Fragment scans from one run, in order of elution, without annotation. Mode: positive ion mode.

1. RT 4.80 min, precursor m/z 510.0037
97.0298:71 144.0774:71 146.0936:67 351.2149:94 422.1981:73 450.2220:74 474.2610:100 507.2810:76 507.7903:73 508.3070:66

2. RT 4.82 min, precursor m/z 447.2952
131.0868:7 173.0968:7 205.0847:7 233.1416:7 293.1215:8 310.8878:9 327.1540:8 357.8594:8 412.3552:7 447.2930:100

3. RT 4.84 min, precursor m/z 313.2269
111.0481:23 181.0848:21 184.1075:31 185.1205:32 203.0235:27 212.1373:24 240.1685:22 258.9055:26 268.2018:67 313.2243:100

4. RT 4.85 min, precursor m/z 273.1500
121.0995:78 124.1199:100 158.0987:78 170.0934:78 188.1045:82 197.1116:79 213.1288:84 231.1342:87 244.1298:78 271.3214:96

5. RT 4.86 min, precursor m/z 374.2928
76.0620:100 111.1195:82 126.9184:81 135.1143:82 262.2873:98 263.1196:91 277.1423:89 294.9578:82 319.1363:77 336.8661:88

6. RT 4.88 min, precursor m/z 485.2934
193.1101:31 301.1531:28 337.2522:39 407.8893:28 412.2823:100 413.2863:49 430.2958:55 431.2985:33 448.2963:34 476.7376:31

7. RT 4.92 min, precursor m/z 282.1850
97.0632:40 107.1091:43 136.0553:37 143.0425:35 161.1294:39 179.0762:38 184.1116:100 185.1208:45 220.8954:35 269.9137:43

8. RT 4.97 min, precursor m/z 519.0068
210.1176:22 236.0470:22 424.4762:74 442.4791:53 451.4933:100 485.5697:32 498.4913:65 499.9907:23 500.2844:23 507.4987:52

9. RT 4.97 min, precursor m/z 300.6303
109.1020:76 132.0891:89 137.0950:87 175.1508:100 192.0753:78 193.1332:75 244.1225:76 245.1541:90 270.9284:86 275.0819:76

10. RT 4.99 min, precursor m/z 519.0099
395.4793:38 412.2744:35 433.4734:36 451.4801:63 454.5176:35 480.4782:54 489.9873:37 498.4972:100 508.0000:51 517.3713:36

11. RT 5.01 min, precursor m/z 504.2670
66.0552:22 144.0774:21 183.1098:20 205.1303:19 219.1035:22 261.1281:19 289.1414:21 336.8294:21 485.7582:18 504.2645:100

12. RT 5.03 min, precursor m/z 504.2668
133.0837:14 191.1082:10 208.8500:12 256.0710:15 363.0895:11 392.1934:10 438.8196:10 486.2513:12 501.3013:10 504.2663:100

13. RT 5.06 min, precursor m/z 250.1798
91.0530:44 129.0665:46 131.0845:41 150.0875:50 159.1145:44 160.0397:46 170.0139:51 174.1038:42 184.1256:42 234.9472:100

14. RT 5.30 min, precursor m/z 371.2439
99.0439:10 119.0874:11 121.1028:9 144.9124:11 195.0630:10 205.1274:11 219.1034:10 268.0790:13 329.1871:27 371.2425:100

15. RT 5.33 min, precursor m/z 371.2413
152.9663:27 183.0682:27 187.0658:29 226.1234:28 229.0931:28 237.0969:26 238.1052:37 317.0665:30 331.2238:25 371.2437:100

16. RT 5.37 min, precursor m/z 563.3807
104.1057:7 212.0318:7 222.1871:7 305.2008:7 341.8929:8 428.8619:7 553.1502:6 560.3450:13 561.3961:7 563.3769:100

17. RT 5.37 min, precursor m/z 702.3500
133.1093:22 176.1240:21 182.1953:23 262.2509:100 263.2590:85 280.2611:87 281.2611:21 339.0467:21 506.9843:22 531.0099:22

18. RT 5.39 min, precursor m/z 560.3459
104.1089:37 247.1618:12 250.1815:13 253.0194:12 289.1413:12 324.8577:14 333.2163:24 418.9409:13 451.4971:14 560.3447:100

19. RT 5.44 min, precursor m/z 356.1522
123.0820:43 150.0972:42 191.0916:41 197.1450:47 198.8674:42 211.0648:40 228.0579:77 275.1187:100 293.0497:58 316.8928:41

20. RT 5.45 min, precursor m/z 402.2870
195.8866:26 214.9252:23 217.9499:30 219.1357:25 230.1320:26 231.1483:27 286.1999:100 298.9635:31 342.2645:68 400.1439:24

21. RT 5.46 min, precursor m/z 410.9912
136.9271:24 262.2532:54 298.9857:29 322.9947:28 351.9157:52 353.9194:73 354.9153:26 355.9164:27 408.9854:25 410.9877:100

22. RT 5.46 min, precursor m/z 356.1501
147.0260:51 170.0725:49 191.0408:100 194.0940:57 200.0424:55 228.0578:45 228.1772:50 275.1227:50 275.7190:60 322.2011:59

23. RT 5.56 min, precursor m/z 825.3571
121.1027:22 280.2647:28 322.9865:28 366.0372:100 384.0477:53 517.2849:24 528.0915:46 663.2850:32 663.3152:24 764.3187:39

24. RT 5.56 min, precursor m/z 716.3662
133.1012:17 234.2338:15 247.2439:19 259.2431:23 261.0379:28 276.2689:100 277.2760:40 294.2762:58 437.1780:15 497.9450:16

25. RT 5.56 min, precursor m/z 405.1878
105.0550:42 262.2523:100 270.0802:35 275.1179:29 286.2017:56 291.1041:27 350.0384:38 356.1443:34 356.2683:27 357.1405:27

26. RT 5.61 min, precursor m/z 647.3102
262.2508:41 263.2552:11 270.0758:12 332.0294:11 350.0382:56 351.0380:17 352.0426:16 368.0504:100 369.0530:12 612.2673:12

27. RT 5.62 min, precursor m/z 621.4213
109.1082:12 172.0302:9 252.1496:10 354.3740:10 368.0462:9 420.0010:10 424.0817:9 507.4909:12 540.3058:10 621.4159:100

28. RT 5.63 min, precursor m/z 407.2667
91.0586:34 105.0540:100 106.0598:74 107.0534:29 215.1246:96 220.9485:27 245.1133:27 262.1839:28 288.8841:33 296.0661:27

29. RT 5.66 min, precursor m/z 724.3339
102.0654:9 262.2726:8 280.2571:10 302.7852:8 427.0600:63 428.0564:13 445.0736:100 446.0690:14 447.0751:13 465.8056:8

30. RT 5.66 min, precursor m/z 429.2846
123.0466:12 156.0314:13 194.0884:11 223.0361:12 228.0548:12 252.8862:12 339.1600:12 367.3835:14 387.2329:16 429.2810:100

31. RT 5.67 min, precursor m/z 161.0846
87.0238:44 96.0300:20 97.9928:21 105.0303:41 112.0212:27 124.0244:27 134.9569:22 138.0241:100 148.0292:22 150.9665:26

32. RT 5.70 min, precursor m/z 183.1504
98.9607:34 100.9546:55 115.9674:76 116.9253:39 116.9748:100 126.9722:34 130.9706:39 132.9253:43 141.0711:33 174.9742:36

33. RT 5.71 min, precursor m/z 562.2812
122.8592:8 185.0189:8 188.1045:8 203.0501:8 265.1833:9 282.9509:9 283.0172:100 284.0268:13 294.0559:8 322.1549:11

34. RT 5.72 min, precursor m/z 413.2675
119.0858:100 131.0025:45 153.0574:40 179.0975:45 197.0361:48 206.0778:41 228.0550:45 311.0563:45 357.2197:49 360.8969:47

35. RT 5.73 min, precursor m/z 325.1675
174.9874:46 213.0387:50 216.0385:81 231.1765:87 264.2682:100 265.2643:68 276.9037:51 298.1040:47 302.1659:48 323.1846:64

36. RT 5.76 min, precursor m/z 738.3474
140.1459:34 265.1962:35 278.2067:48 334.2225:39 427.0595:66 439.1488:35 445.0683:100 453.1690:40 503.9903:34 607.8802:34

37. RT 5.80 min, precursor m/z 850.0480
109.0042:31 298.2621:22 303.0696:26 343.2227:22 391.2204:26 745.0563:25 808.0045:100 809.0021:30 810.0135:39 850.0505:32

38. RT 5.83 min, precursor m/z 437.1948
122.0112:28 140.0611:24 197.0928:31 207.1420:23 236.1385:23 287.0096:26 365.9698:25 406.9329:30 435.2770:26 437.1944:100

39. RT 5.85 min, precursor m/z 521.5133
167.1084:49 207.1305:44 237.1489:48 339.1491:56 356.6522:64 368.9686:46 498.4893:93 507.5067:44 516.2625:47 519.3032:100

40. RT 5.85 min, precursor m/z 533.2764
134.9910:11 153.9969:10 171.0150:11 256.0130:10 263.1258:10 265.0471:10 306.9870:10 342.0179:14 426.7292:11 533.2704:100

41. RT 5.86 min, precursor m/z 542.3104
237.1152:30 264.2690:100 265.2720:44 320.2600:48 339.9890:31 350.0148:31 386.4736:48 395.9849:38 480.4907:34 539.8614:27

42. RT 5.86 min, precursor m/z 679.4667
125.0996:16 163.0610:16 201.1644:14 229.1985:15 276.1555:17 337.2714:15 413.2550:20 437.1868:21 447.1724:15 679.4633:100

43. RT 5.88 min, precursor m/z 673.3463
105.0707:31 135.1153:36 175.1474:38 213.1587:42 215.1817:77 229.1934:54 239.1806:70 257.1884:100 258.1906:40 349.2409:43

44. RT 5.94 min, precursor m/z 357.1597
129.0009:24 131.0013:37 156.0380:41 195.1044:100 203.0234:25 276.1294:93 277.1429:25 293.0544:54 315.1579:35 357.1549:41

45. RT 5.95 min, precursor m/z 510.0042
121.1064:37 173.1330:24 215.1772:66 229.1940:27 239.1786:25 257.1909:100 275.2006:24 350.2365:29 358.0854:28 508.2982:28

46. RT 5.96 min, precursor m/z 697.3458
169.1058:9 187.1475:11 267.2129:11 276.1292:9 292.2090:11 309.1706:9 335.2241:9 351.1814:11 534.4507:10 697.3403:100

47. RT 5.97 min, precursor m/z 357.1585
147.0300:33 156.0383:70 157.0375:33 230.0552:34 261.0316:57 276.1265:40 277.1401:67 293.0505:100 296.1005:38 311.0651:41

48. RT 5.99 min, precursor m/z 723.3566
201.0092:15 263.1226:16 300.9077:22 413.2649:24 437.1817:26 530.2715:16 539.2743:21 540.2716:16 613.3394:15 723.3537:100

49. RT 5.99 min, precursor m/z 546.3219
132.1256:84 310.1827:71 332.2279:80 371.1703:73 375.3047:71 405.3004:86 406.3053:100 470.8713:77 503.2873:84 542.0279:79

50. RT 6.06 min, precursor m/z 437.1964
113.0000:7 153.0574:8 189.1295:7 206.0092:8 217.1163:7 248.1986:9 259.0960:7 287.0333:7 303.1197:20 437.1926:100

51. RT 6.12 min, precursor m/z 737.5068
194.1025:18 232.1308:22 268.1280:20 275.1203:48 403.9235:18 437.1798:23 498.2208:19 533.2662:27 605.1944:18 737.5025:100

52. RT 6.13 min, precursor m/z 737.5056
238.1800:18 259.0673:18 275.1225:49 293.0544:17 322.1514:16 339.9636:17 378.6622:17 405.1564:22 593.9705:17 737.5026:100

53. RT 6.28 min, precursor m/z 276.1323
123.0203:38 131.0018:100 133.0401:40 137.0651:44 149.0223:61 156.0354:40 164.0378:40 183.1099:59 234.9557:66 261.0749:40

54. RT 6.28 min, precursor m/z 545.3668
107.0576:14 184.0746:100 185.0739:14 240.1407:16 269.2046:14 277.1754:14 332.9032:14 335.0820:14 453.9789:17 545.3667:63

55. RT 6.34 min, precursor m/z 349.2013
119.0831:52 125.0574:67 173.1335:54 176.0527:48 187.0359:48 194.8547:43 213.1200:47 234.9687:53 247.9573:43 349.1977:100

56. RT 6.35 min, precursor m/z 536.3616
104.1081:92 132.1020:39 132.1234:24 209.0946:24 267.1263:30 274.9332:24 302.9795:24 475.2741:26 534.3264:27 536.3555:100

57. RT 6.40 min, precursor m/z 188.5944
106.0385:27 118.9658:25 122.0376:29 122.9628:26 129.0662:26 131.0822:26 143.0829:33 156.0772:100 165.0851:73 177.0871:46

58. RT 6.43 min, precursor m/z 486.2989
132.1042:18 158.0443:16 164.0474:21 182.0564:100 205.1303:20 215.1909:16 219.0121:17 236.1600:16 240.1068:16 269.2241:16

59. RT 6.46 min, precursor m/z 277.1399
120.0275:51 138.0263:55 142.1155:54 156.0391:100 163.0744:56 184.0696:51 221.1180:56 224.1291:82 234.9513:73 251.1579:55

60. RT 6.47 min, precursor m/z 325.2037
111.0436:22 138.0614:20 153.0532:65 165.0487:30 165.0717:30 167.0466:21 197.1953:18 209.1153:100 210.1246:20 249.1715:19

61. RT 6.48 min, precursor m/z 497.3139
124.9988:12 165.0666:10 184.0725:100 185.0773:13 235.1333:10 253.2124:9 320.0540:10 369.1368:9 452.0045:9 495.2219:15

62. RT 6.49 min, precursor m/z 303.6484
112.9910:94 141.0332:100 161.0939:87 184.0718:92 186.0829:68 192.9630:63 240.0294:92 254.9934:63 283.1583:68 299.0495:63

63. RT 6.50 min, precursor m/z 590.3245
74.8758:16 104.1084:60 184.0710:24 230.0278:16 289.1502:29 331.1475:21 336.1464:15 531.2458:100 531.5691:16 532.2562:18

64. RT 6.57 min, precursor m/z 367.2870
107.0847:44 125.0930:42 130.8567:46 164.9439:47 168.1185:47 175.1513:43 179.1437:100 183.1340:43 258.2811:47 303.2644:51

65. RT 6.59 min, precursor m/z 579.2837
97.0965:25 124.0888:26 249.0070:27 270.9839:26 286.0966:29 317.2438:26 341.0531:43 353.2628:100 354.2629:59 364.0875:25

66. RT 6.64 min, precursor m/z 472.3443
119.0866:100 144.1021:72 157.0999:39 190.0860:39 201.1608:44 239.1147:42 247.1681:42 281.1573:43 369.1829:46 423.1926:43

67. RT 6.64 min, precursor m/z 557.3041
137.1369:33 145.1066:40 169.9766:33 239.2349:39 265.1866:40 313.2750:100 314.2714:47 345.1909:34 480.5040:36 536.3666:49

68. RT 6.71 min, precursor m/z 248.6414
95.0869:54 100.0227:44 118.0384:41 135.0563:99 135.1211:45 138.0566:50 175.1018:77 193.1224:100 231.1098:43 238.0754:42

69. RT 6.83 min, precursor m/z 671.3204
265.0097:14 283.0219:54 357.0567:20 389.3054:28 429.2921:24 446.2639:12 491.2542:43 501.3430:17 510.2595:14 671.3212:100

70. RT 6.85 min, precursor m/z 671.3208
104.1083:11 265.0067:12 283.0181:40 357.0498:20 389.3076:10 429.2924:13 491.2540:47 504.3434:10 509.2500:11 671.3129:100

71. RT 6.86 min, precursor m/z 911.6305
104.1052:26 130.1200:30 221.0965:29 279.1038:32 389.3073:30 450.2671:23 482.3686:30 504.3399:49 520.8129:32 911.6201:100

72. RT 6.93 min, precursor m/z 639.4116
226.9591:7 248.1326:6 295.1536:8 300.1899:6 347.4241:7 366.1371:6 463.2147:6 499.2382:6 564.2617:6 639.4067:100

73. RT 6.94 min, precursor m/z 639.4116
119.0917:7 207.1019:9 269.1358:7 286.3391:7 315.2015:8 361.1764:7 365.1352:8 498.9850:8 637.1726:8 639.4070:100

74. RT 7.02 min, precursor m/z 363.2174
148.1238:34 153.0559:36 153.0795:41 216.0940:33 251.1391:40 305.2146:34 324.3680:100 342.9130:34 361.2674:33 361.3355:33

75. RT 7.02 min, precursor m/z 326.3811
136.9283:12 141.0735:13 165.0871:13 172.0849:12 186.2246:40 207.0733:12 275.7423:14 282.1078:11 299.0497:14 326.3778:100

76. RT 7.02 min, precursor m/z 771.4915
175.9550:15 207.0704:14 288.9450:16 374.2191:15 379.2066:16 405.2284:14 427.2475:14 582.7890:15 611.2464:18 771.4857:100

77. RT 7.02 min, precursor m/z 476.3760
105.0428:12 149.0579:12 155.1055:10 172.1189:10 187.1502:13 308.2921:15 339.2874:100 345.2463:10 376.2491:11 437.1866:13

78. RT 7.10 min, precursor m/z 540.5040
263.1226:9 270.3148:100 271.3178:34 279.2733:8 293.1782:11 342.1283:8 395.4840:12 395.9841:8 424.4668:13 451.4862:9

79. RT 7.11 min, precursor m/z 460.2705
181.1212:52 202.1237:47 211.0706:46 213.0661:53 230.1275:49 248.1281:54 288.1254:54 337.1658:49 400.2464:98 460.2665:100

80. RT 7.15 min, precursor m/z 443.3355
151.0717:21 165.0873:65 181.1231:28 221.0135:20 279.1236:20 291.9060:20 293.1782:22 345.1943:22 417.7641:22 443.3322:100

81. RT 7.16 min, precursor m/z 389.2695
146.1031:29 149.0223:100 150.0313:28 151.1108:49 176.1133:32 217.0663:27 303.1870:42 306.1086:28 323.2057:28 360.1935:30

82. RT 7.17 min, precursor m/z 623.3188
176.9872:16 184.0706:16 283.0177:35 341.2999:30 363.2077:18 443.2523:30 444.2553:22 605.3080:17 620.4413:16 623.3133:100

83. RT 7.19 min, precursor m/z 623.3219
265.0081:50 283.0182:100 341.3026:58 350.1813:41 443.2568:90 444.2699:37 461.2706:36 620.4437:50 621.4017:53 623.3166:100

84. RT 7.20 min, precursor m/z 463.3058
155.0114:6 208.1335:5 215.0870:3 294.3154:49 295.3181:6 312.3284:8 337.1605:6 402.2585:5 461.2987:3 463.3026:100

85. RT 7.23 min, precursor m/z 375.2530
125.0564:16 135.0401:17 164.1033:16 174.1273:16 185.0575:16 186.9649:19 248.1012:16 249.1111:17 325.1674:17 375.2486:100

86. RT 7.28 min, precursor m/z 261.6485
136.9308:100 146.0959:22 150.0850:27 154.9393:42 192.9559:24 203.0175:25 211.9794:25 215.0009:27 239.1021:26 250.0141:24

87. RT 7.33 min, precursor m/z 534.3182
104.1085:10 184.0723:18 189.9870:10 365.3038:11 367.3139:19 447.2837:100 448.2835:20 473.2959:17 531.3843:49 532.3891:18

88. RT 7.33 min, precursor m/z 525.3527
133.0865:20 221.1409:25 271.2624:18 341.3050:35 510.4007:21 522.3302:21 522.3489:19 522.6041:24 523.3441:21 525.3494:100

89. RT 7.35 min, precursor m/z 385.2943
109.0657:13 149.1040:5 181.0482:9 188.0334:5 195.1019:8 229.0207:5 246.9177:6 272.1055:5 345.2314:5 385.2891:100

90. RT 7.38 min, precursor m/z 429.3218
115.9631:10 131.0845:8 133.0860:9 167.0723:10 184.0833:9 240.1591:12 243.2876:9 261.0250:8 267.1770:8 429.3194:100

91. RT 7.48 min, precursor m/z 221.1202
91.0548:72 119.0048:69 124.0422:72 149.0121:67 149.0918:74 179.0414:68 184.0941:76 188.9898:88 194.0275:100 210.0568:81

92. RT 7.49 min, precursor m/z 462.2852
190.1223:22 202.1216:20 208.1306:31 226.1431:20 248.1288:25 249.1311:24 266.1379:27 350.1569:31 460.2684:24 462.2820:100

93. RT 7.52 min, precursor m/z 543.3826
117.0900:100 175.1301:93 186.1257:99 215.1615:65 233.1759:82 302.2053:66 447.2897:78 480.4871:58 487.3181:88 507.4972:73

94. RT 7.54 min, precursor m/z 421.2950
152.8997:23 172.1918:23 182.1145:23 209.1132:26 250.1422:100 306.2306:32 363.1688:24 403.2800:83 419.2764:53 419.3138:29

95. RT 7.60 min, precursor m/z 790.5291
123.0444:13 129.0754:14 291.1345:13 388.2448:100 389.2431:45 419.3154:20 425.2063:17 425.2753:16 464.2733:12 536.7532:14

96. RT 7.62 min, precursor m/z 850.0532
457.2965:24 478.2636:24 480.2593:28 483.2630:25 492.3203:24 548.3339:29 611.2361:27 656.4169:24 808.0073:100 810.0088:37

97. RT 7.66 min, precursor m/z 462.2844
209.1129:49 226.1381:50 228.1481:47 313.1799:41 400.2394:43 401.2257:47 402.2569:46 403.2549:47 415.1835:47 462.2793:100

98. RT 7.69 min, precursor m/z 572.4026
117.0895:52 175.1325:82 293.1728:58 302.2086:67 388.2445:62 447.2941:49 512.3531:84 569.2491:100 570.2603:62 570.3785:60

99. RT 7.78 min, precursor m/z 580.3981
156.0990:15 174.1114:100 175.1172:20 254.0796:22 326.1754:10 439.2113:10 504.3120:11 519.2793:15 578.3264:12 580.3978:44

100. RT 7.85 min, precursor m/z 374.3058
81.0752:35 109.0665:35 115.1094:35 123.0814:38 143.0875:35 179.1432:100 257.1037:35 262.1456:47 279.0703:37 362.1984:35

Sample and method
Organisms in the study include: Acropora, Porites
Instrument: maXis
Study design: Coral holobionts on remote reef islands were sampled along transects across the interface with competing algae or other corals. Samples A to E run from coral, through the interaction zone, into the competitor. The study tests how self versus non-self interactions change the coral metabolome.
Sample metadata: setting: Starbuck island; material: coral or algae tissue disc; transect sample: B; extract: 70% methanol; method: maXis qTOF positive mode
Study: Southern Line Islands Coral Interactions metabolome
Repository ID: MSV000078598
